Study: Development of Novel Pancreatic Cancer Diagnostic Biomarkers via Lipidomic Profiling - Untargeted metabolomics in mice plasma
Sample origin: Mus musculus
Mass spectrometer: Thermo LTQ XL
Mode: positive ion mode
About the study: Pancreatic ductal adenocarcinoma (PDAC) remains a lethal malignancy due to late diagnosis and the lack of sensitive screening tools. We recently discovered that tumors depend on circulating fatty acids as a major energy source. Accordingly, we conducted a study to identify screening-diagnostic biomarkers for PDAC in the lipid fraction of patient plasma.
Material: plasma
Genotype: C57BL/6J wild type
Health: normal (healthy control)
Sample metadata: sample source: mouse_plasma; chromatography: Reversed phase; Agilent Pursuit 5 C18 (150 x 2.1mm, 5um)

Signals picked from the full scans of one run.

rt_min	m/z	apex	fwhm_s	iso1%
1.33	273.065	8.5e5	2	-
1.33	80.947	6.9e5	5	-
1.40	455.299	1.2e6	7	-
1.44	275.081	1.2e6	5	-
1.46	229.140	2.0e6	6	-
1.46	253.099	1.9e6	8	-
1.46	135.101	8.0e5	7	-
1.47	207.158	2.2e6	7	-
1.51	391.228	1.4e6	5	-
1.52	359.202	1.6e6	11	-
1.54	289.097	2.2e6	8	-
1.56	267.115	5.4e6	7	-
1.56	301.099	2.2e6	8	-
1.56	421.315	8.9e5	14	-
1.58	168.047	1.3e7	9	8
1.61	405.243	1.9e6	7	-
1.61	373.218	1.7e6	7	-
1.68	436.315	8.1e5	5	-
1.70	79.075	2.1e6	110	-
1.70	751.509	2.0e6	10	52
1.70	399.243	2.0e6	28	-
1.71	376.258	7.3e7	14	23
1.73	398.239	8.9e6	29	-
1.74	393.284	2.0e7	17	-
1.77	394.288	4.4e6	16	-
1.79	419.259	2.8e6	7	-
1.79	387.233	1.3e6	7	-
1.82	449.347	8.7e5	12	-
1.83	421.315	9.7e5	17	-
1.92	403.264	6.5e5	2	-
2.00	616.173	1.4e6	11	41
2.01	419.259	8.3e5	7	-
2.02	433.275	2.3e6	8	-
2.03	387.233	1.3e6	9	-
2.03	401.249	6.9e5	5	-
2.08	135.101	1.0e6	82	-
2.15	392.253	2.2e6	10	-
2.15	414.234	1.1e6	10	-
2.20	239.160	1.0e6	10	-
2.23	260.236	1.9e6	7	-
2.28	447.290	2.2e6	8	-
2.28	145.016	1.3e6	76	-
2.28	401.249	1.2e6	8	-
2.28	205.074	1.1e6	63	-
2.28	433.275	7.8e5	6	-
2.28	199.168	6.1e5	22	-
2.43	157.083	5.8e5	40	-
2.44	121.122	1.7e7	156	8
2.44	103.111	9.8e6	156	-
2.44	280.161	5.3e5	11	-
2.44	325.197	3.8e5	2	-
2.60	461.306	1.1e6	8	-
2.60	415.264	5.4e5	5	-
2.64	274.273	8.0e5	11	-
2.64	235.168	5.6e5	4	-
2.73	280.161	5.6e5	11	-
2.80	288.288	6.4e6	11	17
2.88	259.189	1.2e7	9	-
2.88	281.171	8.2e6	9	13
2.88	260.199	1.8e6	6	-
2.90	260.236	1.8e6	6	-
2.90	185.116	9.6e5	8	-
2.94	301.140	8.7e6	13	16
2.94	279.158	7.9e6	23	17
2.94	149.023	5.1e6	11	-
2.94	205.085	2.3e6	10	-
3.03	280.262	2.3e6	6	-
3.03	320.254	1.2e6	15	-
3.05	200.200	1.1e6	4	-
3.07	393.309	4.8e7	6	25
3.07	415.291	5.5e6	7	22
3.10	290.283	5.8e6	10	23
3.15	135.101	7.8e5	5	-
3.16	352.305	3.9e6	5	-
3.17	349.233	2.2e6	6	-
3.17	344.278	1.7e6	6	-
3.26	69.069	1.9e6	6	-
3.27	199.168	3.3e7	6	13
3.27	111.116	1.4e7	7	9
3.27	288.224	3.5e6	7	-
3.29	325.176	2.4e6	7	-
3.29	309.202	4.1e7	8	19
3.29	287.220	2.0e7	7	-
3.29	304.247	1.7e7	8	17
3.34	227.211	8.5e5	2	-
3.38	329.257	7.5e5	3	-
3.42	280.161	6.1e5	11	-
3.44	302.143	6.9e5	12	-
3.44	179.063	6.8e5	6	-
3.48	468.306	9.3e5	4	-
3.52	590.486	1.2e6	4	-
3.53	518.322	1.9e6	5	-
3.53	104.114	5.5e5	4	-
3.57	135.101	7.8e5	33	-
3.57	351.321	7.6e5	4	-
3.60	122.125	1.1e6	45	-
3.60	516.303	9.6e5	3	-
3.61	494.321	5.0e6	5	22
3.62	569.340	8.9e5	4	-
3.63	79.075	1.7e6	52	-
